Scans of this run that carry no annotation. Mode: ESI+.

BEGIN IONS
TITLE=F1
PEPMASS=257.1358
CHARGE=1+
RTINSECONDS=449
54.9161 7
56.9411 21
71.0450 6
81.0291 100
82.8880 30
84.0141 8
95.0331 11
97.1190 6
102.1080 34
121.0260 16
140.9361 8
143.0571 10
145.0240 10
158.9730 9
189.0620 9
199.0461 7
202.0420 18
239.0950 10
END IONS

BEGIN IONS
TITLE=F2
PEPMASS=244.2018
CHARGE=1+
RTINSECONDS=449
54.9350 32
56.9270 12
68.9771 9
83.0480 44
84.9660 52
87.0860 42
90.9840 9
101.0960 16
102.0930 20
104.1320 38
107.9650 13
144.1010 100
159.9391 15
164.0681 12
170.0480 11
175.9510 18
216.0441 8
225.9910 23
END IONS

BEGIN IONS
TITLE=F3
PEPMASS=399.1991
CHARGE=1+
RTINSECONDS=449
57.0080 46
71.0920 38
80.9490 28
83.0411 39
101.0150 40
111.1050 53
123.0260 37
129.0420 43
134.9540 100
199.0850 57
203.0060 46
213.0320 47
218.9751 30
262.8361 34
273.0880 27
299.1560 24
330.9860 36
341.1120 30
END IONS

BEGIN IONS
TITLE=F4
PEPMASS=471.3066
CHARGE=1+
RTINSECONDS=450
80.9690 5
102.0701 100
123.0000 24
128.0900 6
169.1100 4
184.2191 16
202.0760 8
208.9600 4
217.0750 6
271.0360 5
284.3130 5
302.2050 10
324.1821 6
331.0620 15
371.1410 34
403.2230 4
413.0930 4
424.3820 14
END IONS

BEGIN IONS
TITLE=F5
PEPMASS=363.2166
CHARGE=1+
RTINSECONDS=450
90.9560 100
121.0070 4
148.9630 7
158.9480 57
226.9991 11
END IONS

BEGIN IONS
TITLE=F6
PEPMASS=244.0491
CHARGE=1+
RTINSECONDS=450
54.9610 34
56.9320 13
69.0540 15
83.1090 56
84.9090 43
87.0640 47
101.1180 18
102.1050 41
102.9921 20
104.0171 37
107.9850 13
123.1220 20
144.1600 100
160.0050 15
170.0850 12
175.9720 13
202.1021 13
226.1250 22
END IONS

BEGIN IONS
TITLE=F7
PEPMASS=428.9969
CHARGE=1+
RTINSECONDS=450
80.9631 29
90.9991 26
98.9300 66
104.9220 61
123.1190 19
158.9570 17
167.0730 20
172.9411 28
190.9370 19
208.8730 23
224.9530 22
234.9550 20
240.9621 100
242.9870 23
249.0140 22
292.7800 32
309.0531 21
359.0041 64
END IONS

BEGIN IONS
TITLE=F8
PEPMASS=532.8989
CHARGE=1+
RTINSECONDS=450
80.9191 39
90.9630 26
134.9641 100
158.8391 17
203.0361 20
217.0531 26
221.0860 31
224.9921 30
226.9590 29
239.0621 26
260.9231 25
270.9250 87
278.8430 23
280.9120 21
299.0131 21
329.1510 16
339.0170 24
397.0340 19
END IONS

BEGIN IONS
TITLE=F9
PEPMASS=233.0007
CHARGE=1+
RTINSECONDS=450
58.9270 12
83.0470 27
84.9280 15
91.0050 15
96.9721 100
105.0730 87
107.0210 17
131.0780 18
133.0220 21
144.9720 13
152.9200 31
159.0290 14
173.0201 18
175.0490 22
176.9050 36
187.0560 18
204.9370 15
215.1580 52
END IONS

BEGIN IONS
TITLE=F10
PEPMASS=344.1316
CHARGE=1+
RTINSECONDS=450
80.9220 15
82.9670 4
88.9650 7
91.0130 6
102.1250 6
108.0260 13
123.1600 22
133.0840 4
144.0981 26
149.9830 6
164.0810 13
202.9641 100
216.1360 8
217.9080 4
219.9980 5
225.9370 8
326.1400 4
327.0421 6
END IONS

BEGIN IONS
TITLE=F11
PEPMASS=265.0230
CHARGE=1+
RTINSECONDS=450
56.9210 7
80.8901 100
84.0980 10
99.0010 22
102.0421 28
123.0970 15
128.9900 21
135.0300 13
143.1511 7
145.0550 28
148.9761 7
158.9830 16
177.0760 11
202.0491 13
204.9510 13
207.0270 9
223.0021 8
247.1891 8
END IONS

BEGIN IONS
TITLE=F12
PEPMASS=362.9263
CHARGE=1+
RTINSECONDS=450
80.9680 16
91.0031 100
91.9361 22
121.0550 6
123.1030 17
134.9950 5
143.0600 5
158.9171 42
159.8641 41
170.1420 9
176.1411 10
202.1420 7
227.0521 6
227.8611 21
263.9720 5
305.8311 9
324.1781 6
345.9710 5
END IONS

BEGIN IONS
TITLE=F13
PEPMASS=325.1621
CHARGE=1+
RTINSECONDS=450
56.9751 35
62.9371 40
80.9550 100
82.9970 49
91.0330 37
97.0480 35
109.0140 32
120.9841 41
123.1130 43
135.0040 32
158.9250 43
189.0341 99
193.0130 58
205.0160 28
206.9400 51
257.1390 29
265.0800 48
267.1030 73
END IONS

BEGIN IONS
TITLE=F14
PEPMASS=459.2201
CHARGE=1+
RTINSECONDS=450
72.9810 15
91.0020 25
123.0380 32
134.9301 21
149.0101 60
167.0270 45
197.0930 17
220.9931 55
225.0981 100
239.0201 77
254.9190 30
281.1240 11
295.1860 23
298.9431 67
313.0670 9
323.0261 20
333.0330 11
369.0360 16
END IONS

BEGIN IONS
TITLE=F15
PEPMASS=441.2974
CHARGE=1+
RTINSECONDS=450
57.9460 17
80.8740 74
99.0670 100
119.0390 19
123.1030 50
134.9540 24
140.1120 71
184.2180 63
202.1281 21
234.0730 20
302.2050 18
309.1281 19
315.0490 35
341.1860 38
351.9901 27
366.9730 18
373.0430 30
383.2950 22
END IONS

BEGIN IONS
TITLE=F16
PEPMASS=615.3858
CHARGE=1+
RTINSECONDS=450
123.1300 68
135.0500 16
158.9780 20
200.1040 32
201.9840 22
216.1560 100
216.9490 23
219.0051 25
246.0350 38
314.0750 34
342.7961 15
343.1920 25
371.2071 71
401.1761 74
402.3040 17
499.3020 19
515.3000 37
555.3130 15
END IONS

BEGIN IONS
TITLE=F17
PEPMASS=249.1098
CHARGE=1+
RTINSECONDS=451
56.9610 31
58.9110 19
81.0410 18
106.1070 15
107.0930 18
109.1380 16
118.0810 37
119.0200 15
133.1791 19
137.0430 23
160.9900 41
188.9981 21
190.9581 100
193.2110 67
202.9300 25
206.9671 14
221.0280 30
231.1970 19
END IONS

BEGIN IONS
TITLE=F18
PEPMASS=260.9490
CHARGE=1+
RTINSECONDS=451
80.9980 100
82.8740 11
90.9591 3
105.0751 4
135.0430 98
144.8930 5
148.9081 4
159.8501 4
176.9730 4
201.0041 5
203.0341 13
218.9590 5
243.0440 7
END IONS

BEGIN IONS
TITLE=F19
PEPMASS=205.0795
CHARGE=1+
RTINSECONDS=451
54.9140 11
85.9460 4
100.0800 22
147.0330 7
147.9790 4
150.0510 4
164.0810 34
164.9610 100
168.0490 5
END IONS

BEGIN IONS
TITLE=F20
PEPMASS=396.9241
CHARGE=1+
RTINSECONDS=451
80.9731 23
82.9480 13
90.9580 7
135.0441 100
144.9931 6
203.1040 33
216.9780 7
219.0010 6
221.0630 7
260.9731 7
270.7240 8
271.0760 9
279.1620 5
282.8600 8
292.8210 5
328.7840 8
329.2400 8
338.8950 10
END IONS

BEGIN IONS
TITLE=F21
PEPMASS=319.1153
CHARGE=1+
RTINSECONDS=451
64.9150 5
80.8990 63
82.9990 6
91.0260 14
98.9870 15
120.9920 9
132.9450 6
134.9691 64
138.9330 18
142.9561 6
182.9610 12
191.0620 29
203.0070 100
225.1320 6
250.9230 12
258.9810 10
260.9541 9
301.1351 9
END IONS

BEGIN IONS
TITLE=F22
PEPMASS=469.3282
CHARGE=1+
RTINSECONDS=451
83.9350 5
86.0661 16
102.0041 100
119.0280 10
128.0720 7
168.1220 34
184.0270 14
189.0210 6
286.2360 6
289.0410 10
302.1941 5
318.7030 5
329.2040 9
342.9931 9
369.1530 20
410.2640 6
411.0591 6
439.1271 6
END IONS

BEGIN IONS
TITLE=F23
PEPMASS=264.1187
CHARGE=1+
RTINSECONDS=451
58.0270 9
81.0490 5
123.0141 6
144.0811 6
204.0970 48
205.9770 8
220.0381 6
221.1900 8
222.1221 100
246.1030 3
246.9881 3
END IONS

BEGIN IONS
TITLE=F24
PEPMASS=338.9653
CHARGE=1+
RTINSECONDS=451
64.9000 8
80.8960 28
82.9771 22
91.0080 50
105.0041 31
134.9790 100
142.9890 8
145.0051 15
158.8780 18
172.9790 32
185.0840 7
203.0200 81
220.7440 7
224.9310 7
242.8540 19
270.9621 37
280.9630 10
292.8661 9
END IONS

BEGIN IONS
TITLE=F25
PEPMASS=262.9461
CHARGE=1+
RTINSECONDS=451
64.9380 22
81.0291 61
82.8941 100
91.0161 12
105.0320 13
121.9651 13
123.1000 12
135.0000 95
137.0610 8
144.9471 12
147.0160 14
162.9510 9
203.0000 83
205.0141 17
216.9820 12
219.0511 10
221.1011 36
245.0510 19
END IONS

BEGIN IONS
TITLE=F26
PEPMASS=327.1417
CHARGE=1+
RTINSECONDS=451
64.8911 10
80.9080 22
82.9770 8
98.9290 44
121.0760 5
122.9990 8
132.9530 5
137.0090 5
142.9140 4
153.0250 5
174.9651 4
189.0170 5
191.0280 55
232.9850 10
251.0680 5
269.0570 12
285.0731 5
327.1380 100
END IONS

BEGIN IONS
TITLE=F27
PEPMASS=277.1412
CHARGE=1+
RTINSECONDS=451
81.0091 100
82.9501 87
90.9601 29
98.9800 6
123.0811 6
136.0880 6
141.0201 39
149.0280 12
156.9550 22
159.0380 9
161.0551 6
162.9220 9
209.0670 6
216.9710 10
219.1170 10
221.1190 7
235.2020 32
259.1440 6
END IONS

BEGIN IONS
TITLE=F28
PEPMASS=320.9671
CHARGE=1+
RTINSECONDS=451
64.8820 15
80.8901 69
82.8740 36
90.9670 20
98.9110 28
135.0290 100
140.9470 24
143.0260 11
145.0940 14
180.0620 33
184.8830 30
203.0240 90
235.0071 10
242.9430 10
252.9691 19
261.0570 11
263.0190 23
303.0240 24
END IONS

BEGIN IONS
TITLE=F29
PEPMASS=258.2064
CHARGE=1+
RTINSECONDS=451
57.0010 20
57.9610 91
81.0360 28
84.0210 25
99.0100 16
101.0610 69
102.0260 38
118.0910 27
123.0650 61
144.9850 15
158.0480 100
159.8460 15
200.0340 42
202.1160 13
213.7960 14
215.8700 18
229.9810 20
240.1311 31
END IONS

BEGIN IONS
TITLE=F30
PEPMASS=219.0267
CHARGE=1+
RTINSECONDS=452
77.0530 19
82.9230 27
90.9211 9
95.0851 100
105.1080 16
140.9660 34
END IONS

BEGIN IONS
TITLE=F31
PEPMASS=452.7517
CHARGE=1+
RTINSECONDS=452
82.8911 39
90.9360 23
140.8600 20
191.1100 86
200.9460 47
208.9670 23
217.0230 39
218.9240 19
249.0090 100
258.8791 33
268.7900 20
278.8870 22
317.0060 31
325.0150 20
326.9380 22
344.8470 23
392.8640 22
394.8780 25
END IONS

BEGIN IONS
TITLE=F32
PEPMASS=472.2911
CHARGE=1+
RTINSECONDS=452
80.9530 11
101.0261 11
102.0401 59
103.0950 10
123.0021 26
132.9750 10
176.1081 10
184.0910 10
209.9920 19
216.1120 100
258.1241 68
331.2340 14
332.1760 9
371.0991 13
372.3400 18
390.3120 14
414.3891 9
454.2421 14
END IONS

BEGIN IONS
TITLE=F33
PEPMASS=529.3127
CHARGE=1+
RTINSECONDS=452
80.9300 9
102.0920 100
123.0010 18
128.1680 9
184.1540 27
202.1061 9
223.1390 9
227.9920 8
266.9560 9
284.9680 9
288.8711 12
306.9190 8
325.1620 9
389.0770 13
393.1341 8
429.1560 30
461.1530 13
511.5220 10
END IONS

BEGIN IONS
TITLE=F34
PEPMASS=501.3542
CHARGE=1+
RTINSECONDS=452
80.9050 13
102.0731 100
123.0370 25
142.1010 14
177.0550 12
184.0021 16
200.1421 49
203.0691 31
255.0151 12
257.1980 30
258.0660 10
258.9860 10
295.0470 22
321.0481 20
364.9861 20
385.2280 13
401.2900 63
432.8911 12
END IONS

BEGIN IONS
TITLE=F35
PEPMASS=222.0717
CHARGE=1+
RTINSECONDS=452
73.0530 15
74.0400 9
81.0350 5
90.9471 15
91.9830 10
166.0110 5
202.1010 4
204.0830 100
END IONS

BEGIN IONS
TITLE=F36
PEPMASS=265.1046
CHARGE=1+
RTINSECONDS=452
80.9061 100
83.0430 10
84.0840 9
98.9390 16
102.1031 23
123.0000 10
129.0531 22
134.9920 14
145.0710 22
148.9880 7
158.9410 14
162.9940 7
177.0930 9
184.1461 10
202.1160 11
205.0890 10
222.0031 8
223.1530 7
END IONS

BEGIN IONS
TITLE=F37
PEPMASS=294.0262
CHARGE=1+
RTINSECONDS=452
58.9121 18
80.9820 42
101.1100 28
102.0490 76
119.8780 16
144.9800 24
156.8271 20
164.0231 100
171.1190 29
175.9870 65
193.2000 20
202.1230 65
202.9970 42
218.1430 17
225.9710 28
236.0901 19
243.7480 24
276.1490 24
END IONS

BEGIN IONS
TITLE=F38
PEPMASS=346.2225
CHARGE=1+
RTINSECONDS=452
80.9211 53
82.9611 17
90.9930 46
102.0981 100
103.0581 36
123.1060 27
124.1130 24
142.9090 30
145.0620 12
158.9121 14
206.1480 23
211.0270 17
224.1080 71
246.2490 21
247.1930 51
278.9741 14
287.0560 21
289.1931 15
END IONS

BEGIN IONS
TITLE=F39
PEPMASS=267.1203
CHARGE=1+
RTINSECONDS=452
57.0030 11
62.9051 9
80.9111 100
82.9520 49
89.0081 7
90.9451 7
95.0700 7
99.0210 10
123.1370 15
133.0990 14
140.9670 19
148.9670 13
189.0431 8
198.9470 10
207.0831 12
209.0440 16
225.1190 16
249.1290 11
END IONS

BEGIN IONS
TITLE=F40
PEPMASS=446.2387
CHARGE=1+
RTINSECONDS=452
72.9700 25
91.0530 29
99.0490 90
149.0190 14
150.0270 8
166.8870 12
201.9940 20
204.1570 12
205.1621 8
222.9960 9
225.0141 8
246.0970 10
325.8080 7
342.3030 10
346.2071 14
358.8640 26
359.2570 8
359.9920 100
END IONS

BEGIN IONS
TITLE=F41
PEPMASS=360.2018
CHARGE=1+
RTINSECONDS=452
61.9580 6
80.9611 8
84.0870 6
99.0290 20
100.0820 8
102.0841 100
123.1520 31
142.0210 7
146.0950 10
159.0530 35
162.9320 10
176.0551 30
184.1400 6
216.0990 51
220.0160 7
260.0520 26
301.8290 5
342.1190 7
END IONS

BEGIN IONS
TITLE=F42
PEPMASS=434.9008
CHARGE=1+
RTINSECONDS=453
80.9791 71
91.0051 31
99.0281 44
102.0390 72
105.0500 63
123.0201 55
134.9350 31
172.9360 27
202.1391 100
216.9111 36
230.9460 50
240.9070 67
248.9731 29
284.0980 30
298.9550 57
334.7210 92
366.9060 26
385.0261 28
END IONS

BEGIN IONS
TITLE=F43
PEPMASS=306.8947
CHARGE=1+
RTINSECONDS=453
64.9300 12
81.0510 25
82.9570 21
90.9980 100
121.0530 39
123.0640 12
134.8960 12
143.0950 15
164.1310 10
170.9690 73
187.0550 13
190.9491 63
213.1110 20
229.0090 12
239.0420 13
246.9970 16
249.0750 82
288.9150 11
END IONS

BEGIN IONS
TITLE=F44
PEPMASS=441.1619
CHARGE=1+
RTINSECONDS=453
80.9750 95
90.9581 27
99.0960 100
102.0480 95
123.0810 35
135.0160 43
140.0770 49
158.9240 24
184.1690 39
236.9400 22
247.0771 22
254.9810 22
304.8600 28
314.9590 24
341.1920 49
352.2000 34
373.0060 27
383.0860 33
END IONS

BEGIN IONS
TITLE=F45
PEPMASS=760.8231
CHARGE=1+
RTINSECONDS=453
80.8990 18
90.9320 13
158.9500 22
216.9350 80
218.8730 9
226.9241 100
284.9850 10
294.8700 22
352.8290 65
383.0491 12
420.9060 30
430.8430 15
451.0341 10
488.5470 10
498.8330 12
506.9350 12
529.0340 9
624.8011 10
END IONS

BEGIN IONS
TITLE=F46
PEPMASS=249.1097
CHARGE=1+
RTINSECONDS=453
57.0300 10
57.9731 49
81.0841 55
84.0080 58
87.0090 14
99.0130 92
101.0180 33
115.0170 25
118.0801 12
123.1330 44
125.9380 11
134.0470 26
143.0151 17
145.0630 100
159.0880 54
202.2100 90
216.1980 20
232.0740 29
END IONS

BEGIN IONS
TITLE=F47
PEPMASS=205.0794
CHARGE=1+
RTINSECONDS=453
54.9820 4
56.9460 5
73.0580 4
80.9520 100
88.9881 3
90.9370 6
105.0730 3
119.0970 4
123.1630 4
133.0650 5
137.0730 3
146.9710 6
149.0280 7
163.0390 5
163.9711 16
165.0720 12
166.0401 52
189.0650 6
END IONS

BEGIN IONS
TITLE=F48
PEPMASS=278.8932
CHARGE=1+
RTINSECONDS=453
56.9610 12
61.0110 4
80.9621 48
82.9651 11
90.9930 12
143.0420 7
149.0661 100
219.1350 3
220.9830 11
END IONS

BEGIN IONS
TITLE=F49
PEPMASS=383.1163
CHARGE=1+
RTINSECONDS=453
80.9100 7
82.9960 4
121.0861 3
134.9430 14
188.9540 4
203.0110 100
216.0520 5
242.0070 17
246.9041 7
257.0100 4
266.9510 4
322.9690 6
325.0990 4
342.9001 4
END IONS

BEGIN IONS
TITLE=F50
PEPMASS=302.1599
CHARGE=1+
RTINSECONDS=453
56.9550 3
57.9930 13
61.9610 6
81.0251 11
84.0930 4
85.0071 3
86.0390 7
99.0551 18
102.1060 100
128.0590 4
144.9990 6
162.0031 8
176.0141 14
202.1120 27
216.0360 3
END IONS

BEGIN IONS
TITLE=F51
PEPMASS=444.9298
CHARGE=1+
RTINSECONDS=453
72.9871 27
91.0080 42
104.9100 18
134.9921 31
149.1310 24
158.9200 14
166.9980 18
172.9610 16
191.0680 14
240.9021 48
248.9590 11
250.9530 12
308.9150 15
324.9570 12
330.8930 10
341.0000 17
358.9980 100
386.9771 12
END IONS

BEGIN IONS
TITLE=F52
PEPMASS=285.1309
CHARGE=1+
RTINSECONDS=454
57.0440 3
62.9510 4
80.9840 100
90.9530 31
98.9501 4
123.0900 5
142.0550 3
143.1010 3
144.0880 5
148.9391 12
159.0470 5
217.0470 7
225.0121 4
242.9410 4
268.9760 3
END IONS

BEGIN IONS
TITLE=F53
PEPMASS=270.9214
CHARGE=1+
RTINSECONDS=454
80.9100 9
82.9211 6
88.0210 3
90.9500 4
105.0230 41
116.9781 7
123.0780 5
135.0181 100
145.0090 5
164.8841 3
203.0891 9
242.9630 5
253.2441 3
END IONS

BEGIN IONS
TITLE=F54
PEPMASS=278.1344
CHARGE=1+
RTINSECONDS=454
58.0711 43
81.0030 31
99.0640 10
115.0740 16
123.0980 24
142.0050 12
159.0010 13
159.8950 13
162.0130 20
171.1240 22
202.0661 29
204.1060 85
206.1440 38
210.0011 28
218.2121 9
219.9950 13
222.1250 100
258.1260 10
END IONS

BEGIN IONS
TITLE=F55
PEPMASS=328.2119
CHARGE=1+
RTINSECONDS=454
57.9680 12
80.9911 41
84.0930 29
95.0760 13
99.0380 16
102.1281 32
123.0930 84
133.9910 17
143.0191 63
145.0470 30
171.0831 14
187.0601 19
202.1310 100
216.0660 31
221.0750 64
225.0381 22
228.0771 44
238.9950 68
END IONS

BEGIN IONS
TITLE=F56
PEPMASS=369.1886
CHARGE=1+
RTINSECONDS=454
72.9641 7
91.0270 14
97.0030 8
104.9130 17
123.1040 6
149.0220 100
166.9951 89
175.0150 10
225.0750 7
233.0280 17
240.8620 6
281.0340 21
283.0240 8
299.0670 99
300.8670 6
301.3141 9
311.0601 7
327.0580 42
END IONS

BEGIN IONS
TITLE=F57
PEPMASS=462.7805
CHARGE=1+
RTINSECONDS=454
80.9171 56
91.0280 31
102.1070 62
123.0940 71
134.0300 84
184.0211 34
202.1920 68
210.0880 41
216.1440 22
250.0780 23
259.9960 74
269.9180 21
284.0391 21
342.9411 29
347.8271 25
360.8741 100
363.9360 21
430.9361 47
END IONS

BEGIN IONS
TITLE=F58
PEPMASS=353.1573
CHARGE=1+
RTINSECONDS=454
80.9861 96
90.9441 100
123.0220 4
134.9931 4
148.9500 8
158.8860 41
217.0070 26
226.9130 6
284.7960 4
293.1390 4
295.0560 3
353.1570 21
END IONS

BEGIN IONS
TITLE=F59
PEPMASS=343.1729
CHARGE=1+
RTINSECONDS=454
72.9971 6
80.9871 100
90.9670 46
102.0820 11
104.9781 8
123.0900 26
143.0721 25
144.9881 8
148.9930 10
158.9151 12
163.0170 10
202.1001 29
206.8510 6
216.1360 9
216.9931 22
220.0851 12
274.8510 10
343.1731 44
END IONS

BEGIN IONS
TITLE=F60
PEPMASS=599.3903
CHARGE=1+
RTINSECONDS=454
81.0050 1
84.0991 5
123.1270 8
158.9290 2
166.1480 5
184.1100 35
202.0730 3
216.0511 36
216.7750 1
242.1301 3
285.1230 2
298.2560 36
302.1880 8
385.2740 20
416.1871 2
467.3160 3
499.3980 10
599.3850 100
END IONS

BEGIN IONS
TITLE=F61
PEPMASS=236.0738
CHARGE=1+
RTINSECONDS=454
55.9920 4
57.0121 21
57.9210 8
59.0070 5
76.9901 12
80.9860 3
87.0230 4
94.9830 48
102.1310 3
104.0800 5
105.0500 7
123.0710 4
141.0300 63
176.1030 7
179.1640 8
180.0700 18
219.0530 100
END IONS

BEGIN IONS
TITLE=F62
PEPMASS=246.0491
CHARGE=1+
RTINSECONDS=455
54.9990 10
62.0370 18
68.9870 16
73.1021 25
84.0540 41
85.0670 18
99.0201 46
101.0110 39
102.0760 100
106.0631 13
115.0890 38
120.0930 19
123.1110 15
144.9920 19
146.1210 31
164.0960 29
189.0580 25
204.1380 14
END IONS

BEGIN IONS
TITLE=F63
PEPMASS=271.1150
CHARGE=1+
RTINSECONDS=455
56.9801 4
80.9670 12
82.9540 8
91.0630 5
104.9910 45
117.0580 9
123.0820 6
135.0081 100
145.0330 7
164.9641 3
202.0460 4
202.9890 12
213.0710 5
220.9740 5
242.9560 5
END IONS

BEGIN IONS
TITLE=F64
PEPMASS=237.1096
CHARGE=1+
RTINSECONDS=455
56.8910 39
58.9750 41
81.0500 48
90.9391 100
95.1131 72
105.0530 33
109.1170 42
121.1470 37
123.1470 48
148.9280 42
159.0260 37
160.9970 37
176.9751 66
179.1640 37
191.1790 47
209.1550 31
219.0610 58
220.1080 83
END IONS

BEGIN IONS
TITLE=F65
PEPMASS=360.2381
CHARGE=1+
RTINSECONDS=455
61.9841 8
73.0660 7
80.9980 6
84.0770 6
99.0050 15
102.1060 100
105.0420 5
115.0130 5
123.0841 36
142.0520 6
146.0571 7
159.0081 35
162.0981 4
163.0080 14
176.0300 20
216.0611 38
220.0931 8
260.1090 24
END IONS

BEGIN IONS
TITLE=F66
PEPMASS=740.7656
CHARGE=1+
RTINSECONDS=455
80.9090 26
90.8931 15
158.8240 13
206.8060 19
216.9120 100
226.9230 50
248.9661 14
264.9130 25
274.7111 28
332.8980 18
343.0780 22
352.8920 15
371.0470 14
400.9080 34
410.7490 34
440.9760 14
468.9150 12
546.9380 13
END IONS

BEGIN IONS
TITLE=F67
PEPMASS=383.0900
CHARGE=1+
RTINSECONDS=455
80.9270 14
82.9841 5
123.1130 4
135.0160 14
189.0110 5
198.8870 5
203.0390 100
206.9080 4
241.9960 8
246.9950 8
256.8701 3
264.9611 4
266.9650 6
314.7960 3
315.1530 4
322.8810 7
324.9650 6
342.8430 4
END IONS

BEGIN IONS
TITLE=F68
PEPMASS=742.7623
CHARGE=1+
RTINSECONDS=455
80.9650 21
90.9881 27
208.9040 18
216.9151 100
218.9391 43
222.8830 15
226.9090 54
276.9930 24
287.0120 23
334.8961 14
342.9090 17
344.9080 33
352.9510 17
402.8520 30
413.0260 38
414.8361 14
470.8360 18
493.0100 15
END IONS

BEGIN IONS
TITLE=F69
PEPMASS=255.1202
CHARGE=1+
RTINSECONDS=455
56.9831 19
69.0210 13
71.0500 10
80.9191 100
82.9920 10
91.1100 7
95.0590 8
97.0200 8
98.9890 11
109.0860 7
111.1050 7
121.1440 7
123.1220 19
129.0411 9
135.0100 18
137.1250 7
139.0440 10
237.1120 8
END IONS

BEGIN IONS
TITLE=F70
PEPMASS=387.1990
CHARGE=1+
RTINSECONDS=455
91.0160 34
102.0930 20
123.1290 37
134.9771 100
143.0161 38
148.9290 22
183.0240 28
191.0090 32
193.0260 19
224.9990 43
226.9510 51
241.0930 31
246.1310 25
250.9821 37
255.0260 35
265.1740 21
270.8170 19
300.9320 24
END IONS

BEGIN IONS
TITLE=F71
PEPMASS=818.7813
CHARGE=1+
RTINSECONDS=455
90.9460 14
134.8891 17
159.0140 15
216.8741 98
226.9160 100
256.8010 14
342.8030 24
352.6680 15
353.0280 27
410.9090 56
420.9590 21
430.6850 15
438.8810 22
448.8310 18
498.7631 23
500.8291 14
548.8190 14
564.7021 13
END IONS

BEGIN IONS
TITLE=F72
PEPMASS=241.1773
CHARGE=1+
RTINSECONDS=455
57.0160 13
57.9480 12
81.0510 14
88.0281 12
99.0030 14
101.0090 21
114.0530 26
115.0051 10
123.0360 18
126.0540 57
157.9111 100
159.9641 58
163.9481 17
168.0520 45
175.9321 50
213.9120 21
215.9590 91
234.0230 11
END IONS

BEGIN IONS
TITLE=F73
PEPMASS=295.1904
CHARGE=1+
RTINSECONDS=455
56.9860 4
81.0331 7
84.0820 3
90.9361 100
102.0961 5
123.0990 9
143.1261 3
158.9150 24
202.0440 6
216.0771 4
225.0130 52
226.9760 11
END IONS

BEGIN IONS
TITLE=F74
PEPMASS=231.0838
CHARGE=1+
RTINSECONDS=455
63.0200 15
80.9480 67
86.0360 15
90.9250 10
105.0421 100
107.0880 10
121.1620 15
132.9831 14
135.0430 10
136.9750 9
146.9090 10
161.1010 12
162.9191 52
171.0140 19
175.0050 11
188.9240 11
203.0030 14
213.1260 25
END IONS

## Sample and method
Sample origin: Homo sapiens
Instrument: Orbitrap Eclipse
Preparation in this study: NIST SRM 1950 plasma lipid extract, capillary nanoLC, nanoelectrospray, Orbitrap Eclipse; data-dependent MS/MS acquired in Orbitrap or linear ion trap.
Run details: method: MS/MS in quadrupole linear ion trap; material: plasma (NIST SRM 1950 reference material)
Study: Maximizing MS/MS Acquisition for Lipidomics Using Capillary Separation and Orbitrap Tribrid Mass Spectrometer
